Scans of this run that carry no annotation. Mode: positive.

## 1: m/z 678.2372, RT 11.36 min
{373.258, 16} {374.258, 22} {403.270, 17} {427.169, 19} {473.188, 17}
{497.854, 16} {518.361, 15} {563.415, 17} {584.417, 19} {678.237, 100}

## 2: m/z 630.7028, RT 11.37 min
{101.066, 20} {158.973, 39} {163.008, 32} {353.743, 17} {373.246, 20}
{402.317, 24} {433.296, 20} {447.316, 21} {629.113, 18} {630.708, 100}

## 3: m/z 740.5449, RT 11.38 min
{87.051, 5} {373.284, 5} {430.781, 5} {431.306, 7} {467.326, 5}
{554.910, 5} {721.859, 5} {737.279, 5} {737.540, 6} {740.548, 100}

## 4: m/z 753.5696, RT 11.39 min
{117.097, 25} {419.284, 20} {447.315, 24} {453.319, 25} {621.446, 28}
{706.192, 100} {706.520, 79} {706.850, 66} {707.186, 35} {707.522, 22}

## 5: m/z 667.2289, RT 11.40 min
{226.961, 20} {417.274, 24} {447.314, 12} {467.339, 18} {475.839, 14}
{484.329, 13} {496.342, 17} {602.314, 13} {633.804, 12} {667.230, 100}

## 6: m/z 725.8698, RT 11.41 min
{115.081, 11} {233.184, 10} {380.263, 12} {467.335, 18} {525.375, 13}
{563.402, 11} {706.185, 25} {706.518, 12} {706.857, 14} {725.873, 100}

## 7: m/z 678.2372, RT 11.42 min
{108.095, 31} {396.280, 33} {400.345, 30} {402.268, 31} {424.297, 44}
{447.803, 29} {518.375, 34} {554.390, 46} {567.380, 29} {678.240, 100}

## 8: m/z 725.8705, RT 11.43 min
{313.211, 5} {409.287, 6} {438.310, 4} {447.321, 5} {505.356, 4}
{554.404, 7} {706.186, 5} {706.514, 6} {706.861, 5} {725.870, 100}

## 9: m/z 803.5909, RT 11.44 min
{410.278, 17} {424.292, 18} {584.916, 17} {622.434, 17} {725.873, 16}
{754.886, 21} {755.218, 23} {797.552, 16} {800.594, 20} {803.586, 100}

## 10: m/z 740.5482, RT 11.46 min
{157.113, 2} {371.264, 2} {373.749, 2} {375.258, 2} {380.265, 2}
{402.285, 2} {431.304, 2} {724.525, 2} {736.773, 2} {740.547, 100}

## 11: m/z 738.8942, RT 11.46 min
{431.801, 77} {438.321, 80} {447.307, 97} {489.352, 100} {496.858, 76}
{505.365, 79} {679.523, 73} {736.215, 79} {736.540, 86} {737.035, 91}

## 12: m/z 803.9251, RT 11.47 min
{172.119, 7} {438.814, 8} {447.311, 15} {469.331, 8} {737.537, 9}
{754.902, 15} {755.227, 14} {755.556, 12} {792.252, 8} {803.924, 100}

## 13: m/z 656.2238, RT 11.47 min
{151.101, 11} {219.055, 12} {330.724, 11} {438.305, 11} {440.806, 12}
{496.355, 11} {513.446, 11} {613.436, 13} {645.591, 12} {656.225, 100}

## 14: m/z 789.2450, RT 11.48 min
{87.049, 7} {279.098, 6} {380.269, 7} {446.304, 7} {656.477, 7}
{740.208, 8} {740.544, 24} {740.884, 17} {741.211, 17} {789.249, 100}

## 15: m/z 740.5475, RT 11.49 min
{175.144, 3} {208.146, 4} {215.156, 4} {313.217, 5} {380.262, 3}
{402.278, 4} {431.309, 5} {438.308, 3} {489.346, 3} {740.548, 100}

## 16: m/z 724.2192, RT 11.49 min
{99.088, 46} {380.770, 60} {389.275, 58} {438.312, 100} {438.808, 72}
{447.320, 62} {467.336, 68} {525.379, 55} {554.403, 46} {563.410, 49}

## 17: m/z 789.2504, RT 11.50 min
{347.221, 7} {438.310, 8} {496.349, 9} {740.209, 22} {740.547, 23}
{740.882, 9} {741.215, 9} {741.542, 14} {741.883, 9} {789.247, 100}

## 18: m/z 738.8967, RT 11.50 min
{313.214, 87} {317.210, 69} {402.785, 75} {409.284, 91} {438.330, 78}
{467.335, 97} {489.354, 100} {496.352, 81} {621.460, 98} {736.529, 78}

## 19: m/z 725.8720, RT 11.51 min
{186.134, 3} {389.272, 2} {409.288, 5} {409.791, 2} {438.313, 3}
{438.814, 3} {495.350, 2} {496.359, 3} {505.360, 2} {725.872, 100}

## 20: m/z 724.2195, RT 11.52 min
{117.098, 65} {175.141, 55} {351.244, 74} {380.263, 63} {409.292, 75}
{410.290, 52} {438.315, 100} {447.316, 70} {467.335, 59} {467.834, 53}

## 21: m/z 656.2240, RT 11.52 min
{115.080, 17} {215.098, 17} {259.190, 18} {359.250, 21} {363.226, 21}
{402.285, 26} {451.290, 19} {504.709, 21} {541.492, 17} {656.223, 100}

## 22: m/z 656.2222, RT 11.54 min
{354.235, 13} {363.215, 13} {409.790, 13} {411.264, 17} {467.334, 13}
{504.023, 14} {541.882, 13} {581.378, 16} {606.951, 15} {656.220, 100}

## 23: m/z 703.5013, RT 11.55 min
{117.097, 46} {401.944, 36} {417.805, 42} {419.277, 37} {425.288, 50}
{438.307, 38} {505.348, 44} {554.412, 53} {679.807, 41} {703.505, 100}

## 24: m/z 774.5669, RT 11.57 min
{205.153, 8} {447.340, 8} {511.365, 8} {569.409, 8} {725.531, 27}
{725.862, 20} {726.198, 37} {726.534, 26} {726.860, 17} {774.568, 100}

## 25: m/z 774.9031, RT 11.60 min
{361.236, 10} {401.155, 8} {424.292, 7} {525.374, 8} {725.538, 10}
{725.868, 22} {726.199, 23} {726.537, 22} {726.884, 9} {774.899, 100}

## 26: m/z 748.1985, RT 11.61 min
{157.107, 12} {290.167, 12} {380.779, 15} {725.531, 100} {725.865, 90}
{726.204, 54} {726.542, 36} {744.875, 22} {745.194, 17} {745.886, 16}

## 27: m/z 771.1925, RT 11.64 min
{361.242, 18} {409.786, 16} {424.299, 16} {438.312, 16} {438.811, 21}
{554.391, 16} {725.525, 73} {725.864, 100} {726.203, 63} {726.533, 37}

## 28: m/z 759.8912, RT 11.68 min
{103.084, 6} {117.094, 10} {371.261, 7} {467.336, 7} {491.344, 7}
{525.378, 7} {547.390, 6} {576.413, 7} {729.532, 9} {759.892, 100}

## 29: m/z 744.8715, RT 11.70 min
{409.783, 7} {438.309, 10} {467.823, 11} {496.348, 8} {725.528, 18}
{725.856, 9} {726.192, 14} {726.523, 10} {737.539, 12} {744.869, 100}

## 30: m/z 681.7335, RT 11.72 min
{139.082, 19} {236.110, 17} {345.236, 17} {388.260, 16} {476.265, 17}
{490.338, 17} {546.373, 16} {598.415, 16} {671.232, 17} {681.731, 100}

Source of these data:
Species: Mus musculus
Mass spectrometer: maXis
Time: day of treatment: d2
Method: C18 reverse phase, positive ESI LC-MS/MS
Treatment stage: Treatment
Treatment: HMO in drinking water
Material: feces
Accession: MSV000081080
